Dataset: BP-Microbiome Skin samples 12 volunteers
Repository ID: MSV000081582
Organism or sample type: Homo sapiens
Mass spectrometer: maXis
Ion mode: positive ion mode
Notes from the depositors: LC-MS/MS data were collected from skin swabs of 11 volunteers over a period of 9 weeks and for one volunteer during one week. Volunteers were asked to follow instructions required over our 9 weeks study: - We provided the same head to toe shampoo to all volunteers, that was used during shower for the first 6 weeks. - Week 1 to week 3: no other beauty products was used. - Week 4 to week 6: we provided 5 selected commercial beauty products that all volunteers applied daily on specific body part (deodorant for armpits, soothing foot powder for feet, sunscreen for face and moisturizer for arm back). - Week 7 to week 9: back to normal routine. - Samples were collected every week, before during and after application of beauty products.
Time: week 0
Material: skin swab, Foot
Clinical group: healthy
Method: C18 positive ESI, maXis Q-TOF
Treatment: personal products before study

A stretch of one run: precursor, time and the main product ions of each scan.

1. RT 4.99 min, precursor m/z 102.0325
VERY STRONG [>70%]: m/z 88.0213, 91.0287

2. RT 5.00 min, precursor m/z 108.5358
VERY STRONG [>70%]: m/z 87.0002
STRONG [30-70%]: m/z 93.0445, 96.0035
MEDIUM [10-30%]: m/z 98.9139

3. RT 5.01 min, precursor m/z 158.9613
VERY STRONG [>70%]: m/z 88.0211, 127.1368, 141.0856
STRONG [30-70%]: m/z 89.0312, 141.9583
MEDIUM [10-30%]: m/z 129.9541

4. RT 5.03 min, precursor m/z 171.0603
VERY STRONG [>70%]: m/z 125.9670, 135.9362, 148.9775, 151.9775
STRONG [30-70%]: m/z 131.0691
MEDIUM [10-30%]: m/z 98.0084, 151.0892, 153.1217

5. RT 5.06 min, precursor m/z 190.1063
VERY STRONG [>70%]: m/z 190.1043
STRONG [30-70%]: m/z 119.0455, 130.9940
MEDIUM [10-30%]: m/z 101.0187, 130.0854, 135.0868, 144.0620, 148.9732, 149.9421, 149.9867, 154.9672, 155.0662, 164.0832, 167.9432, 174.0336

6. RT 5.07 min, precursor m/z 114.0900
VERY STRONG [>70%]: m/z 114.0903
MEDIUM [10-30%]: m/z 97.0719

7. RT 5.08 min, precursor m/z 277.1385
VERY STRONG [>70%]: m/z 277.1378
STRONG [30-70%]: m/z 116.0647, 173.1196, 191.0783, 201.0058, 218.8530, 234.0266, 234.9764, 249.0933, 257.2704
MEDIUM [10-30%]: m/z 147.1156, 157.0854, 186.0325, 201.1288, 205.0838, 219.1472, 242.1953, 258.2913

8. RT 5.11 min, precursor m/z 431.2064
VERY STRONG [>70%]: m/z 133.0635
STRONG [30-70%]: m/z 297.0450, 297.1254, 429.2854
MEDIUM [10-30%]: m/z 86.0957, 91.0514, 115.0325, 147.0601, 151.0770, 255.0617, 296.1514, 298.1347, 324.8293, 349.8654, 366.1438, 400.2085, 422.3766, 422.8874

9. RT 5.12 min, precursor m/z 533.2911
VERY STRONG [>70%]: m/z 533.2927
MEDIUM [10-30%]: m/z 185.0442, 186.8713, 202.0150, 347.0806, 347.9087, 411.9620, 442.4995, 487.3441, 519.0012, 519.5040
WEAK [<10%]: m/z 372.2401, 444.9618, 471.9323, 481.2107, 495.8907, 496.7721, 531.2278

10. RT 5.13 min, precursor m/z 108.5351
VERY STRONG [>70%]: m/z 98.5104
STRONG [30-70%]: m/z 86.5094, 87.0038, 90.5267, 97.5131

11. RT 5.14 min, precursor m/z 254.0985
VERY STRONG [>70%]: m/z 172.0968, 254.0995
STRONG [30-70%]: m/z 149.1310, 235.0953
MEDIUM [10-30%]: m/z 85.0640, 165.1316, 173.0970, 194.0785, 194.1173, 195.0879, 196.0582, 209.1118, 214.0187, 216.1148, 236.0992, 237.2338

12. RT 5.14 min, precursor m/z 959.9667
VERY STRONG [>70%]: m/z 959.9691
STRONG [30-70%]: m/z 193.1215, 273.1116, 313.1520, 315.1004, 368.9756, 459.8536, 475.0468, 533.3102, 582.6948, 667.6783, 693.1276, 699.1595, 713.2754, 728.0096, 729.3995, 773.3981, 855.0692

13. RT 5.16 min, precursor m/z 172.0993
VERY STRONG [>70%]: m/z 114.0899, 130.9599, 131.9582, 148.9708, 161.0518, 162.0246
STRONG [30-70%]: m/z 136.8835, 163.0384, 172.0984

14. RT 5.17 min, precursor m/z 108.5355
VERY STRONG [>70%]: m/z 86.0091, 99.0147
STRONG [30-70%]: m/z 87.0075

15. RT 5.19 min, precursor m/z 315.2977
VERY STRONG [>70%]: m/z 254.2472
STRONG [30-70%]: m/z 191.0365, 255.2508, 268.9390, 315.2987
MEDIUM [10-30%]: m/z 152.1541, 158.0987, 161.1301, 189.0025, 196.8523, 211.1492, 223.9734, 229.1349, 251.1716, 265.0248, 277.1974, 298.2661, 299.1526

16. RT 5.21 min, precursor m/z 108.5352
VERY STRONG [>70%]: m/z 97.5150, 98.0132, 98.5133
STRONG [30-70%]: m/z 79.0150

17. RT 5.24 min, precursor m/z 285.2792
VERY STRONG [>70%]: m/z 181.1278, 241.2372
STRONG [30-70%]: m/z 97.1013, 117.0907, 131.1033, 159.1202, 159.9689, 200.8611, 225.0696, 226.0609, 226.9554, 239.2682, 240.2281, 257.2540, 267.1911, 268.9357, 269.3107, 279.1336

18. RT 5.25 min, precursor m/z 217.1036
VERY STRONG [>70%]: m/z 217.1053
STRONG [30-70%]: m/z 115.9790, 158.0799, 205.0468
MEDIUM [10-30%]: m/z 98.9752, 111.0381, 128.9498, 135.0846, 198.9582, 200.9794
WEAK [<10%]: m/z 84.9596

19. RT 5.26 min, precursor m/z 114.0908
VERY STRONG [>70%]: m/z 114.0898
MEDIUM [10-30%]: m/z 79.0521

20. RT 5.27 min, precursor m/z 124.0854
VERY STRONG [>70%]: m/z 100.0321
STRONG [30-70%]: m/z 82.0225, 82.0351, 91.0287, 124.0875
WEAK [<10%]: m/z 88.0211

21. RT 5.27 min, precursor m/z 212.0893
VERY STRONG [>70%]: m/z 212.0889
STRONG [30-70%]: m/z 82.0261, 195.1173, 196.0081
MEDIUM [10-30%]: m/z 130.0807, 141.1044, 155.9762, 172.9497, 179.0629, 209.0487
WEAK [<10%]: m/z 135.1170, 149.1577

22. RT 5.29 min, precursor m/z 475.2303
VERY STRONG [>70%]: m/z 249.1075
MEDIUM [10-30%]: m/z 81.0674, 117.0541, 129.0898, 139.1113, 179.1080, 194.1533, 213.1384, 237.1297, 245.1464, 249.1812, 250.1108, 304.1658, 331.0319, 334.8624, 432.8094, 441.7721, 473.2805

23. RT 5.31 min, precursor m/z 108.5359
VERY STRONG [>70%]: m/z 98.5101
STRONG [30-70%]: m/z 86.5057
MEDIUM [10-30%]: m/z 87.0057, 97.0288, 97.5141, 100.1673

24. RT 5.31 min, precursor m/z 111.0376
VERY STRONG [>70%]: m/z 88.0223, 97.0294
STRONG [30-70%]: m/z 77.9969, 92.9544, 99.0116
MEDIUM [10-30%]: m/z 106.0183, 108.9054

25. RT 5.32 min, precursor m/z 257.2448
VERY STRONG [>70%]: m/z 257.2456
STRONG [30-70%]: m/z 97.1013, 170.9632, 198.0730
MEDIUM [10-30%]: m/z 99.1136, 125.0962, 131.1010, 139.1113, 141.0005, 163.1501, 170.0002, 206.0900, 225.0726, 239.1237, 239.2067, 241.1785, 243.1336
WEAK [<10%]: m/z 177.0151

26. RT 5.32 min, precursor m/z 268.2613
VERY STRONG [>70%]: m/z 268.2575
MEDIUM [10-30%]: m/z 110.1036, 133.1278, 172.0880, 186.1166, 203.0986, 212.0543, 225.0964, 234.1057, 250.2556, 258.0868
WEAK [<10%]: m/z 194.0979, 210.0817, 236.1236, 249.9569, 250.2147

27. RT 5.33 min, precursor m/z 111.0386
VERY STRONG [>70%]: m/z 88.0200, 96.0092, 97.0273, 105.0095
STRONG [30-70%]: m/z 87.0038, 102.0302
MEDIUM [10-30%]: m/z 107.0853

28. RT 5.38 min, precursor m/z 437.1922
VERY STRONG [>70%]: m/z 437.1894
MEDIUM [10-30%]: m/z 90.9756, 119.0478, 121.0407, 125.0940, 175.9720, 335.8638, 417.2771, 435.2572
WEAK [<10%]: m/z 114.9473, 118.0823, 212.0921, 216.9779, 321.9766, 359.2649, 371.2522, 393.2242, 435.2861

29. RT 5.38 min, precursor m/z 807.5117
VERY STRONG [>70%]: m/z 393.3052
STRONG [30-70%]: m/z 165.0525, 268.2592, 273.1840, 290.2458, 336.2975, 379.0174, 389.0370, 394.3203, 397.2474, 456.2069, 606.3336
MEDIUM [10-30%]: m/z 210.9731, 231.1223, 335.2957, 410.2787, 516.3417, 602.3360

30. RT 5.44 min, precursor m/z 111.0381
VERY STRONG [>70%]: m/z 97.0262
STRONG [30-70%]: m/z 79.0167, 88.0210, 91.0267, 96.0073, 99.0127
MEDIUM [10-30%]: m/z 103.0044, 111.0359
